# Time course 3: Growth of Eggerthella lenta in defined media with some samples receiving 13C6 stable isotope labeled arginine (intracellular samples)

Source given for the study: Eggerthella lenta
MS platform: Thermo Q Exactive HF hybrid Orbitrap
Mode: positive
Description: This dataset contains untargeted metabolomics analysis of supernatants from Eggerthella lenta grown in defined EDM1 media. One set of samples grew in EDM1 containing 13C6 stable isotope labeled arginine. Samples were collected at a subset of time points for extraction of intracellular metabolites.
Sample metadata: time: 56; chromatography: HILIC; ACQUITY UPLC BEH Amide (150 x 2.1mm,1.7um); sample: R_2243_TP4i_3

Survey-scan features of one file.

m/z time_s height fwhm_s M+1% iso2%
115.9642 259 8.4e4 12 - -
196.1614 260 1.7e5 5 - -
141.9886 260 6.4e4 7 - -
200.0745 260 5.1e4 23 - -
151.0966 260 4.6e4 71 - -
196.2186 260 5.9e4 12 - -
60.0575 260 4.8e4 4 - -
184.1693 260 4.7e4 14 - -
197.1686 261 8.5e4 10 - -
152.0707 261 4.7e4 11 - -
141.9533 261 1.7e5 4 - -
214.0533 261 7.2e4 9 - -
140.9667 261 6.0e4 14 - -
462.1467 261 4.7e4 39 - -
460.2697 261 4.2e4 98 - -
214.9778 262 7.0e4 10 - -
168.9197 262 4.6e4 13 - -
73.0761 263 3.1e5 69 - -
209.9459 263 6.6e4 78 - -
183.0324 263 5.0e4 5 - -
536.1657 263 4.7e4 8 - -
245.1141 263 4.7e4 16 - -
114.9352 263 4.6e4 17 - -
77.0390 264 6.5e5 27 - -
115.1231 264 2.5e5 168 - -
182.9948 264 2.4e5 35 - -
237.2324 264 9.3e4 24 - -
214.1191 264 9.2e4 10 - -
104.1071 264 6.0e4 8 - -
124.0758 264 5.8e4 11 - -
60.0575 264 5.2e4 3 - -
214.0319 264 3.3e5 44 - -
196.1805 264 2.2e5 30 - -
183.9850 264 1.5e5 5 - -
215.1051 264 1.1e5 11 - -
198.1961 264 9.5e4 9 - -
239.1494 264 8.3e4 66 - -
880.6345 264 6.8e4 8 - -
345.8945 264 5.4e4 11 - -
214.2114 264 5.0e4 13 - -
110.5218 264 5.0e4 19 - -
404.8163 264 4.7e4 24 - -
336.3110 264 4.5e4 6 - -
140.9960 265 6.0e5 71 - -
304.8920 265 8.7e4 13 - -
169.9773 265 7.6e4 10 - -
866.6187 265 6.0e4 8 - -
139.0754 265 4.5e4 15 - -
141.9524 265 2.2e5 14 - -
214.1155 265 1.4e5 10 - -
214.0579 265 8.3e4 8 - -
126.1027 265 5.0e4 3 - -
182.9756 266 2.0e5 38 - -
142.0040 266 1.9e5 35 - -
159.1211 266 1.9e5 211 - -
99.5123 266 1.4e5 7 - -
214.0603 266 1.1e5 18 - -
141.9689 266 1.0e5 7 - -
197.1682 266 9.3e4 9 - -
61.0399 267 3.6e5 5 - -
227.1754 267 5.6e4 14 - -
60.0574 267 4.6e4 3 - -
309.8952 267 4.4e4 8 - -
505.7493 267 4.4e4 13 - -
330.9157 267 2.4e5 49 - -
441.7886 267 1.6e5 9 60 -
94.0652 267 1.3e5 8 - -
111.0554 267 1.2e5 29 - -
196.1873 267 6.9e4 39 - -
435.8197 267 5.6e4 25 - -
202.0534 267 5.4e4 7 - -
223.0544 267 4.4e4 8 - -
433.8195 268 2.8e5 64 - -
101.1074 268 2.7e5 23 - -
182.9397 268 6.8e4 44 - -
217.0980 268 6.6e4 66 - -
74.0847 268 5.6e4 43 - -
214.1237 269 1.0e5 6 - -
114.9671 269 8.7e4 40 - -
117.9596 269 4.7e4 28 - -
316.7973 269 4.3e4 9 - -
84.0445 269 4.3e4 15 - -
125.0711 270 3.0e5 86 - -
228.0081 270 5.4e4 9 - -
108.5175 270 4.2e4 7 - -
140.9668 271 6.5e4 8 - -
88.0758 271 4.4e5 18 - -
198.1769 271 2.8e5 20 - -
226.0903 271 2.0e5 8 - -
196.2222 271 5.5e4 16 - -
97.9650 271 5.4e4 17 - -
181.1700 271 4.9e4 70 - -
135.1018 271 4.8e4 22 - -
136.0619 272 3.5e5 7 - -
141.9526 272 2.5e5 11 - -
96.9610 272 1.7e5 48 - -
332.9115 272 9.8e4 24 - -
306.9020 272 8.7e4 33 - -
60.0576 272 6.1e4 14 - -
231.1029 272 5.6e4 5 - -
213.9751 272 5.1e4 7 - -
168.9197 272 4.5e4 22 - -
102.0550 272 8.5e4 64 - -
214.1089 273 3.3e5 8 - -
291.8846 273 1.5e5 49 - -
327.9187 273 1.3e5 17 - -
183.0012 273 7.5e4 36 - -
141.9913 273 5.8e4 11 - -
276.8971 273 5.4e4 90 - -
210.1847 273 4.9e4 15 - -
197.1682 274 7.2e4 6 - -
214.1263 274 6.3e4 13 - -
115.9641 274 6.4e4 5 - -
313.1436 274 4.4e4 9 - -
86.0965 275 7.3e5 5 - -
141.9530 275 2.2e5 12 - -
197.0013 275 8.5e4 20 - -
123.0999 275 7.5e4 8 - -
434.8218 275 6.0e4 40 - -
233.1219 275 6.1e4 27 - -
133.0795 275 4.2e4 8 - -
198.1743 276 6.4e4 5 - -
77.0389 276 6.5e5 5 - -
130.1592 276 4.2e5 41 - -
192.1598 276 3.3e5 7 - -
154.0864 276 2.1e5 6 - -
317.1896 276 1.4e5 17 - -
880.6370 276 1.3e5 3 36 -
196.1560 276 1.3e5 13 - -
431.8239 276 7.5e4 21 - -
405.8243 276 7.3e4 27 - -
97.9635 276 5.2e4 5 - -
258.8858 276 4.9e4 25 - -
343.2118 276 4.8e4 15 - -
336.8030 276 4.7e4 3 - -
214.1456 278 3.2e5 9 - -
98.9721 278 1.5e5 54 - -
214.1156 278 1.3e5 6 - -
215.1047 278 1.1e5 10 - -
866.6200 278 9.9e4 4 53 -
198.1956 278 9.3e4 6 - -
141.9888 278 7.4e4 12 - -
140.9668 278 7.3e4 11 - -
73.0843 278 4.6e4 14 - -
213.9737 278 4.5e4 19 - -
114.9352 278 4.5e4 20 - -
188.1288 278 4.3e4 9 - -
214.0671 278 2.6e5 8 - -
182.9929 278 1.9e5 29 - -
197.1683 278 9.3e4 13 - -
214.1190 278 9.2e4 4 - -
154.1228 279 5.3e4 12 - -
197.1676 280 1.0e5 7 - -
155.1180 280 1.0e5 29 - -
244.8669 280 8.5e4 65 - -
182.9695 280 7.3e4 12 - -
432.8227 280 5.9e4 29 - -
651.6804 280 4.9e4 27 - -
285.8938 280 5.5e5 54 - -
128.9509 280 3.3e5 46 - -
274.2742 280 2.1e5 28 23 -
137.0002 280 2.0e5 51 - -
318.7924 280 1.9e5 63 - -
392.7926 280 1.4e5 48 - -
88.9321 280 1.4e5 27 - -
213.2076 280 1.3e5 9 - -
307.9000 280 1.3e5 49 - -
230.2477 280 8.5e4 32 - -
139.9958 280 8.0e4 32 - -
198.1949 280 7.9e4 15 - -
248.8627 280 5.4e4 15 - -
140.1265 280 5.2e4 5 - -
159.0267 280 5.1e4 39 - -
304.9023 280 5.1e4 61 - -
198.1769 281 2.9e5 27 - -
184.9894 281 9.9e4 42 - -
99.0137 281 6.1e4 10 - -
218.0911 281 4.8e4 18 - -
167.0896 281 4.2e4 23 - -
328.1213 282 1.1e5 6 - -
158.0242 282 9.1e4 5 - -
127.9677 282 4.9e4 29 - -
88.9685 282 4.2e4 22 - -
182.1905 282 1.9e5 21 - -
181.9932 282 1.0e5 65 - -
99.0137 282 8.8e4 5 - -
155.9744 282 6.5e4 38 - -
198.1121 282 4.8e4 6 - -
89.1074 283 5.3e4 53 - -
214.0704 284 3.8e5 23 - -
214.1123 284 2.5e5 11 - -
182.9758 284 2.3e5 26 - -
303.9042 284 1.2e5 39 - -
141.9905 284 7.5e4 4 - -
196.1521 284 7.0e4 16 - -
226.0124 284 6.7e4 18 - -
145.0974 284 6.2e4 22 - -
156.1385 284 4.8e4 10 - -
182.9777 284 2.4e5 21 - -
196.1591 284 2.4e5 75 - -
111.0918 284 2.1e5 46 - -
231.1028 284 5.8e4 5 - -
190.1230 284 5.6e4 83 - -
165.1138 284 4.8e4 96 - -
223.0544 284 4.3e4 17 - -
215.1047 285 1.1e5 8 - -
99.0554 285 4.6e4 18 - -
71.9711 285 4.4e4 65 - -
134.0812 285 1.0e5 7 - -
110.5218 285 6.7e4 17 - -
300.2022 285 4.4e4 8 - -
97.9734 285 4.3e4 4 - -
196.1784 286 1.7e5 8 - -
70.9419 286 6.3e4 49 - -
97.9651 286 5.9e4 24 - -
77.0389 286 6.5e5 8 - -
214.1483 286 3.1e5 2 - -
96.9719 286 2.1e5 59 - -
142.9557 286 1.4e5 60 - -
117.0851 286 1.0e5 4 - -
354.9322 286 9.4e4 50 - -
140.9667 286 7.9e4 4 - -
196.2216 286 7.5e4 8 - -
366.7983 286 7.3e4 38 - -
419.7748 286 6.1e4 3 44 -
159.0266 286 5.6e4 8 - -
343.2119 286 4.9e4 7 - -
313.9288 286 4.9e4 4 - -
322.2856 286 4.6e4 24 - -
328.8925 286 4.1e4 11 - -
246.2428 287 9.8e4 18 - -
157.1700 287 9.6e4 17 - -
100.5101 288 4.4e4 19 - -
99.0137 288 7.6e4 3 - -
144.1132 288 4.7e4 6 - -
181.1335 289 7.9e4 13 - -
359.8189 289 2.8e5 61 11 -
167.0931 289 2.8e5 6 - -
326.9204 289 2.5e5 64 - -
137.0459 289 2.3e5 4 - -
154.9903 289 2.3e5 63 - -
182.9776 289 2.1e5 12 - -
104.0707 289 1.4e5 8 - -
160.1082 289 1.1e5 4 - -
60.0575 289 7.4e4 4 - -
201.9762 289 4.7e4 4 - -
184.5399 290 7.4e4 27 - -
200.0742 290 5.3e4 23 - -
100.0776 290 4.4e4 9 - -
214.1513 290 9.5e4 5 - -
111.9845 291 8.0e4 9 - -
99.0135 291 6.9e4 3 - -
159.0267 291 4.7e4 10 - -
61.0399 291 3.8e5 60 - -
111.9684 291 2.5e5 59 - -
141.9528 291 2.3e5 7 - -
218.2119 291 1.8e5 37 - -
115.9642 291 7.6e4 20 - -
248.8627 291 4.8e4 6 - -
60.0446 292 6.2e5 41 - -
196.1614 292 2.3e5 7 - -
264.8733 292 2.0e5 60 - -
214.1293 292 5.0e4 6 - -
286.8919 292 2.6e5 55 - -
89.5068 292 2.1e5 18 - -
97.9718 292 1.1e5 4 - -
137.9877 292 1.1e5 60 - -
141.9890 292 8.5e4 5 - -
214.0585 292 7.8e4 12 - -
140.9667 292 7.4e4 4 - -
357.8238 292 4.8e4 42 - -
404.8163 292 4.6e4 27 - -
135.1018 292 4.3e4 11 - -
72.9372 293 7.5e5 10 - -
102.1278 293 6.0e5 72 10 -
125.1075 293 5.5e5 36 - -
246.8623 293 5.0e5 59 - -
329.9186 293 2.1e5 53 - -
364.7978 293 1.4e5 36 - -
538.7230 293 1.2e5 58 - -
129.1023 293 1.1e5 120 - -
197.1679 293 8.3e4 16 - -
371.3269 293 7.5e4 5 - -
183.0303 293 7.2e4 12 - -
177.9800 293 5.4e4 46 - -
99.9481 293 5.1e4 47 - -
141.9524 293 2.6e5 16 - -
214.1157 293 2.0e5 5 - -
160.9730 293 1.3e5 91 - -
99.0136 293 1.1e5 5 - -
95.0604 293 6.7e4 3 - -
214.0536 293 5.9e4 5 - -
407.8234 293 5.7e4 71 - -
141.9732 293 4.9e4 4 - -
77.0389 294 6.3e5 10 - -
116.1435 294 1.2e5 40 - -
126.1026 294 5.8e4 7 - -
348.2383 294 4.5e4 4 - -
133.9600 294 4.4e4 9 - -
144.0809 295 1.7e5 5 - -
146.0813 295 1.0e5 72 - -
196.1866 295 6.6e4 5 - -
170.1289 295 5.5e4 81 - -
126.1109 295 5.1e4 31 - -
227.2196 295 4.5e4 6 - -
89.5068 295 2.8e5 14 - -
254.2233 295 4.6e4 13 - -
141.9640 296 2.8e5 10 - -
196.1793 296 2.4e5 21 - -
215.1042 296 1.3e5 5 - -
198.1955 296 1.1e5 20 - -
99.0917 296 1.1e5 5 - -
505.7494 296 5.5e4 23 - -
336.8028 296 4.7e4 18 - -
102.0914 296 4.8e5 5 - -
84.0809 296 2.5e5 9 - -
182.9978 296 1.2e5 17 - -
216.1597 296 6.8e4 10 - -
182.9400 296 6.2e4 20 - -
228.2321 296 6.1e4 29 - -
140.9666 296 6.0e4 3 - -
78.0422 296 5.9e4 39 - -
214.2042 296 4.8e4 4 - -
640.5969 296 4.7e4 3 - -
99.0554 296 4.4e4 9 - -
175.1191 297 7.2e4 27 - -
208.1698 297 5.6e4 63 - -
112.9668 297 4.4e4 13 - -
195.9936 297 4.4e4 54 - -
271.2018 297 5.1e4 5 - -
193.1698 298 9.8e4 13 - -
658.2073 298 8.1e4 5 - -
182.1177 298 5.4e4 4 - -
140.9663 298 5.0e4 4 - -
198.1597 298 4.6e4 3 - -
318.9082 298 4.3e4 8 - -
72.9372 298 7.0e5 35 - -
214.0704 298 3.4e5 3 - -
141.9535 298 2.1e5 9 - -
99.0137 298 1.2e5 4 - -
83.0856 298 8.4e4 5 - -
182.9698 298 8.1e4 4 - -
141.9483 298 7.9e4 3 - -
213.9678 298 4.3e4 6 - -
106.0685 299 6.1e5 2 - -
172.1527 299 1.3e5 6 - -
196.1529 299 8.7e4 3 - -
195.1232 299 8.4e4 16 - -
462.1471 299 4.5e4 15 - -
667.0119 299 4.3e4 8 - -
583.3770 299 4.3e4 5 - -
87.0041 300 1.2e5 14 - -
215.1049 300 1.1e5 7 - -
667.2136 300 4.8e4 4 - -
215.1505 300 4.1e4 8 - -
143.9592 301 5.1e5 5 - -
214.0300 301 2.6e5 6 - -
99.0138 301 1.6e5 11 - -
343.2956 301 1.6e5 6 - -
146.0272 301 1.4e5 43 - -
214.0511 301 6.3e4 13 - -
435.8195 301 4.4e4 17 - -
96.9610 301 1.1e5 4 - -
303.1739 301 4.7e4 13 - -
61.0109 302 1.2e5 5 - -
214.1222 302 1.2e5 5 - -
214.3131 302 4.4e4 6 - -
90.0414 302 4.4e4 4 - -
115.0948 302 4.1e4 24 - -
140.9667 302 5.5e4 5 - -
108.0644 303 1.7e5 5 - -
163.9906 303 1.1e5 43 - -
196.1543 303 8.8e4 12 - -
230.2475 303 5.2e4 5 - -
60.0810 303 5.1e4 7 - -
183.0009 304 6.3e4 16 - -
702.2342 304 4.7e4 3 - -
214.1089 304 3.4e5 6 - -
74.0945 304 1.0e5 6 - -
60.0576 304 9.2e4 4 - -
122.9641 304 5.4e4 26 - -
132.0656 304 4.8e4 3 - -
206.0668 304 4.2e4 5 - -
334.2226 305 2.3e5 3 - -
226.1445 305 1.8e5 4 - -
218.1746 305 1.4e5 5 - -
113.1636 305 1.3e5 4 - -
213.2077 305 8.4e4 17 - -
214.9772 305 8.3e4 17 - -
110.5219 305 8.1e4 11 - -
140.9663 305 4.9e4 6 - -
143.9592 305 4.5e5 4 - -
182.9763 305 2.0e5 8 - -
98.0713 305 1.5e5 6 - -
96.9611 305 1.2e5 26 - -
105.1042 305 9.8e4 5 - -
107.0703 305 9.4e4 10 - -
693.6290 305 6.5e4 6 - -
184.1813 305 4.5e4 7 - -
75.0999 306 6.5e5 12 - -
